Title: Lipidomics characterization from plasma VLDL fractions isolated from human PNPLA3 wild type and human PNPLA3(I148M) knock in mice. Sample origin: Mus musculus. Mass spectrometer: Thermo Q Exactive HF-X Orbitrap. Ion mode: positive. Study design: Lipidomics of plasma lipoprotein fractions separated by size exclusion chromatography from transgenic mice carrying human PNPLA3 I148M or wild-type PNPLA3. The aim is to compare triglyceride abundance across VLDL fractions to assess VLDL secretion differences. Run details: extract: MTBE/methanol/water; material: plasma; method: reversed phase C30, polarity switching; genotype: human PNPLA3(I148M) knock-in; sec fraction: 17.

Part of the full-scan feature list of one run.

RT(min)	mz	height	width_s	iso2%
24.24	230.1753	1.4e5	12	-
24.25	309.1537	1.5e5	4	-
24.27	365.1360	2.7e5	148	-
24.27	990.8661	2.2e5	47	-
24.27	859.7623	2.0e5	43	-
24.27	669.6285	1.7e5	13	-
24.27	320.1463	1.5e5	9	-
24.28	437.1936	2.8e5	149	-
24.28	1071.9403	2.0e5	40	-
24.28	365.1924	2.0e5	17	-
24.28	1068.0793	2.0e5	13	-
24.28	658.5109	1.9e5	33	-
24.28	565.5377	1.9e5	62	-
24.28	948.9307	1.9e5	4	-
24.28	240.1532	1.8e5	28	-
24.28	222.1715	1.8e5	18	-
24.28	286.2377	1.6e5	19	-
24.28	263.1116	1.5e5	12	-
24.30	222.1349	2.0e5	47	-
24.30	281.1722	1.8e5	9	-
24.30	365.1553	1.5e5	12	-
24.31	209.1650	1.8e5	8	-
24.31	432.2807	1.6e5	19	-
24.33	1072.0631	2.5e5	35	-
24.33	229.1049	2.1e5	39	-
24.33	220.1058	2.0e5	56	-
24.33	1128.1263	1.8e5	8	-
24.33	349.2346	1.5e5	11	-
24.34	577.5697	2.4e5	79	-
24.34	266.1476	2.1e5	69	-
24.34	407.3349	1.7e5	32	-
24.34	276.1568	1.7e5	22	-
24.36	327.0082	1.7e5	12	-
24.36	453.3256	1.6e5	43	-
24.36	329.0052	1.6e5	12	-
24.38	269.0647	3.9e5	158	-
24.38	757.6936	1.8e5	18	-
24.38	212.1395	1.6e5	12	-
24.38	1012.0142	1.4e5	10	-
24.40	339.1390	4.7e5	214	-
24.40	765.7203	2.2e5	99	-
24.40	293.2087	1.9e5	25	-
24.40	1014.9988	1.9e5	14	-
24.41	726.6117	3.2e5	135	-
24.41	213.1711	2.1e5	16	-
24.41	735.6386	2.1e5	16	-
24.41	275.1469	2.0e5	6	-
24.41	277.2021	1.9e5	45	-
24.41	304.1212	1.8e5	5	-
24.41	743.6784	1.6e5	13	-
24.41	205.0749	1.3e5	8	-
24.43	385.2928	2.5e5	47	-
24.43	240.1707	2.3e5	145	-
24.43	294.1553	1.8e5	5	-
24.43	255.1452	1.7e5	12	-
24.43	243.1706	1.5e5	8	-
24.44	453.3983	2.1e5	26	-
24.44	591.5655	1.7e5	10	-
24.44	429.3189	1.6e5	10	-
24.47	263.0816	2.1e5	33	-
24.47	740.7019	2.0e5	27	-
24.47	254.1611	1.8e5	14	-
24.47	321.2645	1.8e5	42	-
24.47	1040.0481	1.7e5	14	-
24.47	233.1012	1.6e5	6	-
24.49	593.5695	1.6e5	17	-
24.49	288.1305	1.4e5	4	-
24.50	413.2663	4.2e5	148	-
24.50	875.7562	2.2e5	106	-
24.50	309.1305	2.1e5	150	-
24.50	522.5088	1.8e5	18	-
24.50	224.9182	1.8e5	10	-
24.50	286.2376	1.8e5	7	-
24.50	229.1049	1.7e5	11	-
24.52	766.7179	3.0e5	149	-
24.52	457.2774	2.3e5	107	-
24.52	271.1766	2.2e5	23	-
24.52	338.2175	2.1e5	14	-
24.52	210.0851	2.0e5	30	-
24.52	381.3405	1.6e5	15	-
24.52	535.5026	1.5e5	16	-
24.53	393.3204	4.3e5	305	-
24.53	279.1064	4.1e5	218	-
24.53	272.1858	1.7e5	17	-
24.53	225.2075	1.6e5	15	-
24.53	339.2139	1.5e5	11	-
24.54	524.3677	1.8e5	44	-
24.54	577.5132	1.6e5	17	-
24.54	228.1458	1.6e5	17	-
24.54	251.2230	1.4e5	10	-
24.54	291.1561	1.3e5	9	-
24.56	659.6041	2.5e5	220	-
24.56	452.3584	2.0e5	47	-
24.56	327.0082	2.0e5	9	-
24.56	329.1571	1.9e5	53	-
24.56	791.6909	1.6e5	22	-
24.56	392.2882	1.4e5	12	-
24.56	245.1609	1.4e5	9	-
24.57	409.3122	4.0e5	146	-
24.57	1100.0946	2.2e5	21	-
24.57	469.3935	1.7e5	11	-
24.57	549.4818	1.6e5	12	-
24.57	499.4042	1.4e5	7	-
24.59	279.1574	1.9e5	15	-
24.59	313.1984	1.8e5	59	-
24.59	255.2179	1.7e5	25	-
24.59	209.1650	1.7e5	20	-
24.59	204.1240	1.6e5	18	-
24.59	475.3938	1.5e5	21	-
24.59	752.6372	1.4e5	7	-
24.60	989.8629	2.7e5	145	-
24.60	444.3239	2.2e5	62	-
24.60	419.3153	2.2e5	27	-
24.60	297.1672	1.9e5	102	-
24.60	252.1452	1.3e5	8	-
24.62	294.1553	2.4e5	47	-
24.62	214.2166	2.1e5	85	-
24.62	341.2298	1.3e5	4	-
24.63	210.0986	2.0e5	80	-
24.63	224.9184	1.9e5	11	-
24.63	211.1442	1.6e5	9	-
24.65	219.1451	2.8e5	240	-
24.65	261.0659	2.2e5	70	-
24.65	1071.9405	1.3e5	5	-
24.66	288.1303	1.7e5	11	-
24.66	332.1490	1.4e5	10	-
24.66	282.1920	1.4e5	7	-
24.68	327.1778	2.1e5	54	-
24.69	251.1254	1.8e5	81	-
24.69	286.2378	1.8e5	9	-
24.69	261.2425	1.6e5	44	-
24.71	740.5780	2.5e5	115	-
24.71	453.3255	1.7e5	7	-
24.72	408.3326	1.9e5	22	-
24.73	593.5689	2.0e5	10	-
24.73	1100.0945	1.8e5	6	-
24.73	798.7214	1.6e5	10	-
24.75	739.5733	4.7e5	134	-
24.75	338.2175	2.0e5	11	-
24.75	313.9963	2.0e5	25	-
24.75	518.2601	1.8e5	39	-
24.75	329.0052	1.7e5	9	-
24.75	228.1709	1.3e5	10	-
24.76	287.1466	2.7e5	150	-
24.76	705.5912	2.5e5	145	-
24.76	220.1058	2.3e5	30	-
24.76	547.2894	2.0e5	20	-
24.76	669.6288	2.0e5	24	-
24.76	432.2384	1.8e5	4	-
24.76	327.0082	1.6e5	4	-
24.76	444.1867	1.4e5	7	-
24.76	211.0966	1.4e5	7	-
24.78	374.3029	4.7e5	148	-
24.78	201.1598	3.4e5	205	-
24.78	302.2337	2.3e5	20	-
24.78	509.4752	2.2e5	76	-
24.78	830.7105	1.6e5	16	-
24.78	361.2333	1.4e5	6	-
24.79	752.5216	2.6e5	147	-
24.79	281.1724	1.7e5	29	-
24.79	354.2851	1.7e5	7	-
24.79	475.3936	1.7e5	16	-
24.79	1069.0817	1.5e5	5	-
24.81	343.2457	2.1e5	47	-
24.81	740.7020	2.1e5	12	-
24.81	571.4618	1.7e5	26	-
24.81	735.6384	1.6e5	4	-
24.81	293.1969	1.4e5	13	-
24.82	319.1726	4.1e5	330	-
24.82	277.2021	1.9e5	24	-
24.82	264.1811	1.7e5	5	-
24.82	1183.1883	1.6e5	5	-
24.84	384.3473	2.0e5	20	-
24.84	372.2804	1.7e5	4	-
24.85	301.1264	2.1e5	52	-
24.87	291.2538	1.8e5	9	-
24.87	364.3054	1.3e5	6	-
24.88	337.1046	3.6e5	150	-
24.88	477.4784	2.0e5	10	-
24.88	261.1962	1.8e5	31	-
24.88	453.3984	1.7e5	8	-
24.88	577.5136	1.3e5	7	-
24.89	283.0803	3.9e5	154	-
24.89	751.6332	2.7e5	144	-
24.89	420.3320	1.8e5	11	-
24.89	295.1513	1.6e5	18	-
24.91	215.1756	2.3e5	149	-
24.91	1040.0479	2.1e5	7	-
24.91	561.5724	1.9e5	21	-
24.91	204.1240	1.8e5	25	-
24.92	272.1548	3.5e5	150	-
24.92	757.6932	2.2e5	33	-
24.92	537.5064	2.0e5	8	-
24.92	293.1722	2.0e5	13	-
24.92	1096.1093	1.8e5	21	-
24.92	432.2807	1.8e5	27	-
24.92	466.3758	1.8e5	17	-
24.92	228.1457	1.7e5	17	-
24.92	565.5372	1.4e5	7	-
24.94	748.5249	3.3e5	150	-
24.94	1049.1324	3.0e5	188	-
24.94	719.6507	2.2e5	24	-
24.94	658.5109	1.9e5	40	-
24.94	217.1197	1.6e5	4	-
24.94	339.2505	1.5e5	5	-
24.95	266.1729	3.5e5	146	-
24.95	270.1425	2.5e5	116	-
24.95	308.2433	2.4e5	149	-
24.95	267.1435	2.3e5	28	-
24.95	791.6903	2.3e5	17	-
24.95	1072.0625	2.0e5	31	-
24.95	1013.9960	2.0e5	31	-
24.95	275.1467	2.0e5	20	-
24.95	533.5410	2.0e5	27	-
24.95	496.3850	1.9e5	31	-
24.95	224.9161	1.9e5	25	-
24.95	270.1560	1.8e5	7	-
24.95	293.2086	1.8e5	13	-
24.95	444.1868	1.5e5	6	-
24.97	542.4269	2.0e5	96	-
24.97	249.1328	1.9e5	11	-
24.97	694.6894	1.8e5	10	-
24.97	1078.1653	1.7e5	18	-
24.98	535.5027	1.9e5	10	-
24.98	577.5699	1.7e5	7	-
25.00	351.3299	2.1e5	63	-
25.00	251.1253	1.8e5	12	-
25.00	686.4390	1.4e5	11	-
25.01	512.3013	3.4e5	242	-
25.01	769.6926	2.8e5	43	-
25.01	1077.1617	2.3e5	52	-
25.01	327.0082	1.7e5	4	-
25.01	309.1535	1.6e5	12	-
25.01	429.3189	1.5e5	9	-
25.03	281.1222	4.3e5	221	-
25.03	216.1596	1.6e5	13	-
25.03	302.2338	1.5e5	10	-
25.03	633.6322	1.5e5	6	-
25.04	372.2802	1.7e5	11	-
25.05	787.6884	3.1e5	61	-
25.05	421.3520	2.4e5	82	-
25.05	408.3324	1.7e5	14	-
25.05	367.1712	1.6e5	9	-
25.05	222.1715	1.4e5	11	-
25.07	477.4786	1.9e5	16	-
25.07	1100.0947	1.8e5	10	-
25.07	235.1915	1.5e5	5	-
25.08	286.2377	1.9e5	29	-
25.08	212.1395	1.9e5	8	-
25.08	252.1813	1.8e5	31	-
25.08	311.2079	1.7e5	10	-
25.08	293.1969	1.5e5	11	-
25.08	565.5378	1.5e5	5	-
25.10	1007.8647	4.1e5	146	-
25.10	814.7152	2.9e5	147	-
25.10	262.0504	2.8e5	37	-
25.10	990.8666	1.9e5	25	-
25.10	549.4819	1.6e5	23	-
25.10	339.2139	1.6e5	11	-
25.11	311.2559	2.2e5	147	-
25.11	483.2721	2.1e5	25	-
25.11	407.3352	1.6e5	5	-
25.11	272.1856	1.3e5	7	-
25.11	440.3140	1.3e5	6	-
25.13	966.0420	3.5e5	150	-
25.13	240.1706	2.0e5	35	-
25.13	1068.0785	1.8e5	17	-
25.13	537.5059	1.5e5	11	-
25.14	1154.1537	2.9e5	58	-
25.14	304.1211	1.9e5	39	-
25.14	1040.0461	1.8e5	13	-
25.14	357.1520	1.6e5	8	-
25.14	1128.1258	1.6e5	13	-
25.14	475.3933	1.6e5	4	-
25.14	229.1047	1.5e5	6	-
25.14	310.1123	1.5e5	6	-
25.16	421.3644	1.8e5	7	-
25.16	327.0081	1.6e5	6	-
25.16	1183.1873	1.6e5	14	-
25.17	257.1360	2.0e5	74	-
25.17	561.5720	1.7e5	10	-
25.17	368.3157	1.2e5	4	-
25.20	735.6384	1.9e5	13	-
25.20	261.2425	1.9e5	13	-
25.20	338.2175	1.8e5	23	-
25.20	211.0966	1.6e5	15	-
25.20	430.3644	1.3e5	6	-
25.21	986.8903	3.8e5	133	-
25.21	547.2889	1.9e5	18	-
25.21	577.5690	1.8e5	3	-
25.21	420.3321	1.5e5	4	-
25.23	1078.1661	1.5e5	13	-
25.24	765.7198	2.3e5	34	-
25.24	218.1082	1.9e5	5	-
25.24	214.1802	1.8e5	49	-
25.24	637.6250	1.8e5	6	-
25.26	265.1270	2.6e5	34	-
25.27	231.1202	2.3e5	148	-
25.27	248.1869	2.3e5	177	-
25.27	279.1440	2.2e5	152	-
25.27	340.3324	2.1e5	117	-
25.27	373.1833	2.1e5	55	-
25.27	432.2808	1.8e5	10	-
25.27	571.4618	1.7e5	8	-
25.29	341.2662	4.6e5	143	-
25.29	207.0852	4.1e5	149	-
25.29	388.2543	2.6e5	242	-
25.29	261.1961	2.3e5	5	-
25.30	224.1759	4.0e5	82	-
25.30	239.0804	3.7e5	10	-
25.30	425.2873	3.0e5	60	-
25.30	313.1168	2.9e5	151	-
25.30	257.1143	2.9e5	19	-
25.30	212.1758	2.8e5	20	-
25.30	320.1463	2.8e5	7	-
25.30	311.2078	2.8e5	10	-
25.30	248.1121	2.7e5	52	-
25.30	369.2978	2.3e5	111	-
25.30	204.1241	2.2e5	5	-
25.32	297.1222	4.8e5	130	-
25.32	279.1817	4.6e5	15	-
25.32	277.1406	4.5e5	101	-
25.32	263.1251	4.5e5	245	-
25.32	207.1494	4.4e5	8	-
25.32	309.2281	3.6e5	28	-
25.32	240.1081	3.3e5	11	-
25.32	281.1594	3.3e5	11	-
25.32	282.1174	3.1e5	10	-
25.32	385.2925	2.9e5	10	-
25.32	241.0697	2.9e5	15	-
25.32	276.1569	2.9e5	6	-
25.32	251.1252	2.5e5	18	-
25.32	343.2243	2.3e5	79	-
25.32	429.3191	1.9e5	8	-
25.33	258.1562	4.3e5	9	-
25.33	267.1566	3.3e5	22	-
25.33	218.1264	3.2e5	6	-
25.33	249.1335	2.9e5	15	-
25.33	331.2091	2.9e5	33	-
25.33	293.2699	2.8e5	66	-
25.33	232.1547	2.6e5	39	-
25.33	413.3238	2.5e5	5	-
25.33	343.2340	2.4e5	5	-
25.33	283.0701	1.8e5	9	-
25.35	295.2491	4.9e5	7	-
25.35	295.2130	4.7e5	14	-
25.35	244.1405	4.2e5	9	-
25.35	280.1765	4.2e5	11	-
25.35	231.1352	4.1e5	23	-
25.35	255.1450	3.8e5	15	-
25.35	263.2231	3.3e5	8	-
25.35	267.1440	3.1e5	14	-
25.35	296.1333	3.1e5	11	-
25.35	210.1603	3.0e5	22	-
25.35	322.1621	3.0e5	10	-
25.35	297.1923	2.8e5	15	-
25.35	342.1880	2.8e5	6	-
25.35	335.1444	2.5e5	8	-
25.35	271.1765	2.5e5	46	-
25.35	285.1922	2.5e5	20	-
25.35	307.2491	2.5e5	253	-
25.35	303.2543	2.4e5	11	-
25.35	257.0705	2.3e5	9	-
25.35	291.2540	2.3e5	19	-
25.35	355.2453	2.2e5	14	-
25.36	243.1109	4.8e5	29	-
25.36	307.1501	4.8e5	10	-
25.36	254.1243	4.5e5	11	-
25.36	288.9220	4.4e5	7	-
25.36	243.1453	4.2e5	26	-
25.36	357.1884	4.1e5	8	-
25.36	293.1975	4.1e5	12	-
25.36	395.2152	3.9e5	8	-
25.36	233.0785	3.7e5	166	-
25.36	262.1295	3.6e5	6	-
25.36	430.9140	3.4e5	6	-
25.36	277.1660	3.3e5	9	-
25.36	213.2074	3.1e5	12	-
25.36	333.2033	3.1e5	12	-
25.36	220.1193	3.0e5	9	-
25.36	330.1882	3.0e5	5	-
25.36	387.2106	2.8e5	4	-
25.36	256.1405	2.8e5	6	-
25.36	249.2075	2.7e5	10	-
25.36	457.2775	2.7e5	19	-
25.36	347.2188	2.6e5	14	-
25.36	363.2504	2.5e5	13	-
25.36	333.1661	2.5e5	9	-
25.36	280.1391	2.5e5	5	-
25.36	391.2449	2.4e5	7	-
25.36	305.1971	2.3e5	9	-
25.36	343.2091	2.2e5	9	-
25.36	297.2286	2.1e5	14	-
25.36	349.1605	2.1e5	8	-
25.36	265.1408	2.0e5	12	-
25.36	245.1071	1.9e5	19	-
25.36	292.2131	1.8e5	12	-
25.38	279.1564	4.3e5	10	-
25.38	441.2205	4.2e5	6	-
25.38	219.1606	4.0e5	12	-
